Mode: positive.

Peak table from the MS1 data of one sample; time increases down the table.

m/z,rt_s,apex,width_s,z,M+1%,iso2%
141.987,856,3.7e1,12,-,-,-
433.245,856,2.7e1,4,-,-,-
385.697,856,1.8e1,6,-,-,-
142.993,856,1.8e1,5,-,-,-
562.346,857,1.8e1,3,-,-,-
417.252,857,4.5e1,8,-,-,-
356.301,857,3.1e1,3,-,-,-
352.334,857,2.6e1,4,-,-,-
245.232,858,6.2e1,4,-,-,-
186.988,858,4.8e1,7,-,-,-
893.486,858,3.1e1,3,-,-,-
206.105,858,1.8e1,4,-,-,-
626.334,858,1.6e1,4,-,-,-
672.442,858,5.9e1,4,-,-,-
573.397,858,4.3e1,4,-,-,-
264.242,858,3.8e1,5,-,-,-
167.112,858,1.4e1,3,-,-,-
631.409,859,1.7e1,4,-,-,-
142.997,859,1.5e1,5,-,-,-
245.890,860,1.8e1,4,-,-,-
702.535,860,2.0e1,3,-,-,-
145.960,860,1.9e1,5,-,-,-
101.075,861,2.3e1,11,-,-,-
639.136,861,2.8e1,4,-,-,-
138.984,862,1.5e1,3,-,-,-
143.965,863,4.6e1,23,-,-,-
578.197,863,3.6e1,3,1,58,-
543.189,863,2.4e1,4,1,42,-
537.190,863,5.6e1,4,-,-,-
449.267,863,4.7e1,4,-,-,-
566.563,863,1.4e1,4,-,-,-
511.739,864,2.7e1,6,-,-,-
640.141,864,1.9e1,5,-,-,-
539.699,864,1.8e1,3,-,-,-
510.236,864,1.5e1,3,-,-,-
433.243,864,2.7e1,5,-,-,-
687.125,864,2.4e1,10,-,-,-
165.992,864,1.9e1,9,-,-,-
1020.472,864,1.8e1,4,-,-,-
988.539,865,1.9e1,5,-,-,-
291.122,865,1.6e1,4,-,-,-
511.239,865,5.3e1,5,-,-,-
141.989,865,3.5e1,9,-,-,-
269.103,865,2.5e1,5,-,-,-
917.525,865,1.4e1,7,-,-,-
537.197,866,6.1e1,9,-,-,-
270.602,866,5.0e1,9,-,-,-
502.225,866,4.8e1,4,-,-,-
271.604,866,3.2e1,8,-,-,-
948.549,866,1.8e1,7,-,-,-
186.985,866,3.4e1,16,-,-,-
780.333,866,2.2e1,6,-,-,-
1503.737,866,1.7e1,11,-,-,-
640.121,867,1.9e1,9,-,-,-
300.983,867,1.4e1,5,-,-,-
302.983,867,3.7e1,6,-,-,-
141.002,867,3.1e1,5,-,-,-
685.126,867,2.4e1,4,-,-,-
514.315,867,1.5e1,8,-,-,-
493.721,867,1.4e1,4,-,-,-
502.229,868,5.5e1,13,2,59,-
1018.450,868,1.5e1,4,-,-,-
399.306,868,1.4e1,4,-,-,-
639.132,868,4.2e1,9,-,-,-
1019.469,868,3.2e1,6,-,-,-
540.683,868,1.5e1,5,-,-,-
632.627,868,1.4e1,5,-,-,-
537.201,869,6.4e1,7,-,-,-
511.729,869,3.5e1,6,-,-,-
182.971,869,3.0e1,4,-,-,-
352.325,869,1.7e1,4,-,-,-
568.136,869,1.6e1,3,-,-,-
987.533,869,6.3e1,8,1,53,-
947.535,869,5.2e1,12,-,-,-
512.232,869,4.1e1,8,-,-,-
302.988,869,3.4e1,4,-,-,-
304.982,869,2.0e1,7,-,-,-
781.831,869,1.5e1,3,-,-,-
554.581,869,1.5e1,7,-,-,-
503.229,870,3.2e1,11,2,77,-
521.235,870,2.3e1,7,-,-,-
493.222,870,2.0e1,9,-,-,-
539.700,870,1.9e1,10,-,-,-
510.230,870,1.7e1,5,-,-,-
1022.476,870,4.7e1,6,-,-,-
579.210,870,2.3e1,5,-,-,-
272.099,870,2.2e1,8,-,-,-
391.233,870,1.4e1,4,-,-,-
182.966,871,3.9e1,3,-,-,-
538.195,871,3.8e1,9,-,-,-
284.921,871,1.8e1,4,-,-,-
510.240,871,1.6e1,5,-,-,-
529.397,871,2.8e1,4,-,-,-
948.560,871,2.1e1,2,-,-,-
241.892,871,1.7e1,10,-,-,-
764.464,872,6.2e1,6,-,-,-
449.263,872,5.9e1,16,-,-,-
467.270,872,5.9e1,7,-,-,-
772.530,872,3.3e1,8,-,-,-
300.978,872,1.7e1,6,-,-,-
641.103,872,1.6e1,6,-,-,-
142.991,872,1.6e1,6,-,-,-
705.466,872,3.4e1,7,1,59,-
140.997,872,3.3e1,5,-,-,-
772.542,872,2.9e1,5,-,-,-
760.518,872,2.1e1,4,-,-,-
466.439,872,2.1e1,3,-,-,-
731.443,872,1.9e1,9,-,-,-
758.513,873,5.7e1,6,-,-,-
723.483,873,3.7e1,5,-,-,-
786.557,873,3.4e1,4,-,-,-
497.319,873,2.7e1,4,-,-,-
561.424,873,4.2e1,7,-,-,-
759.529,873,3.0e1,5,-,-,-
543.191,873,2.5e1,4,-,-,-
640.333,873,1.9e1,8,-,-,-
291.614,874,3.6e1,18,-,-,-
223.994,874,2.6e1,8,-,-,-
640.133,874,1.5e1,5,-,-,-
313.912,874,1.5e1,4,-,-,-
506.486,874,2.1e1,5,-,-,-
337.279,874,1.7e1,4,-,-,-
417.244,874,1.6e1,3,-,-,-
582.618,874,1.4e1,5,-,-,-
641.124,875,2.1e1,5,-,-,-
521.225,875,1.7e1,4,-,-,-
1024.487,875,1.7e1,7,-,-,-
536.189,876,2.5e1,5,-,-,-
685.136,876,2.4e1,6,-,-,-
433.247,876,2.2e1,6,-,-,-
100.014,876,1.5e1,13,-,-,-
144.985,876,1.4e1,7,-,-,-
511.231,876,2.6e1,3,-,-,-
143.000,876,1.9e1,3,-,-,-
304.976,877,2.2e1,8,-,-,-
687.131,877,1.8e1,9,-,-,-
145.962,877,1.8e1,7,-,-,-
522.513,878,1.7e1,7,-,-,-
312.269,878,4.2e1,4,-,-,-
673.452,878,2.0e1,9,-,-,-
540.558,878,1.5e1,6,-,-,-
165.991,879,1.3e1,4,-,-,-
654.337,880,6.3e1,4,1,29,-
483.272,880,5.0e1,5,1,22,-
737.375,880,3.3e1,5,-,-,-
738.399,880,2.7e1,4,-,-,-
417.249,880,2.0e1,5,-,-,-
608.608,880,1.4e1,4,-,-,-
271.100,880,4.2e1,11,-,-,-
485.286,880,4.2e1,6,-,-,-
733.449,880,2.6e1,11,-,-,-
388.148,880,2.2e1,3,-,-,-
145.957,880,2.1e1,4,-,-,-
497.316,881,4.7e1,5,-,-,-
659.295,881,3.4e1,5,-,-,-
580.213,881,1.9e1,5,-,-,-
594.605,881,1.7e1,8,-,-,-
624.331,881,2.2e1,5,-,-,-
599.426,881,2.1e1,4,-,-,-
158.968,881,1.9e1,6,-,-,-
606.597,881,1.5e1,3,-,-,-
540.449,881,1.4e1,9,-,-,-
727.492,882,5.2e1,7,-,-,-
223.993,882,2.8e1,7,-,-,-
754.516,882,2.0e1,6,-,-,-
620.621,882,1.9e1,7,-,-,-
508.503,882,1.5e1,6,-,-,-
630.603,882,1.4e1,5,-,-,-
383.187,882,4.3e1,4,-,-,-
468.471,882,1.7e1,8,-,-,-
492.460,882,1.6e1,5,-,-,-
182.969,883,3.6e1,8,-,-,-
186.982,883,3.0e1,3,-,-,-
384.191,883,3.0e1,10,-,-,-
552.557,883,1.6e1,4,-,-,-
911.325,883,1.6e1,4,-,-,-
625.826,883,1.4e1,7,-,-,-
506.478,883,2.0e1,4,-,-,-
566.572,883,1.8e1,7,-,-,-
144.982,883,1.6e1,5,-,-,-
574.547,883,1.5e1,5,-,-,-
383.192,884,3.1e1,8,2,58,-
1025.492,884,1.5e1,10,-,-,-
507.271,884,5.8e1,6,-,-,-
687.146,884,2.3e1,8,-,-,-
592.591,884,1.8e1,3,-,-,-
158.973,884,1.5e1,5,-,-,-
492.470,884,1.4e1,5,-,-,-
536.529,885,1.8e1,6,-,-,-
562.542,885,1.5e1,5,-,-,-
582.253,885,1.4e1,4,-,-,-
449.272,885,5.2e1,8,-,-,-
270.101,885,3.5e1,5,-,-,-
497.325,885,3.4e1,6,-,-,-
580.220,885,2.4e1,12,-,-,-
520.486,885,2.3e1,12,-,-,-
646.641,885,1.6e1,3,-,-,-
691.448,886,3.9e1,9,-,-,-
145.961,886,3.0e1,14,-,-,-
674.442,886,2.8e1,5,-,-,-
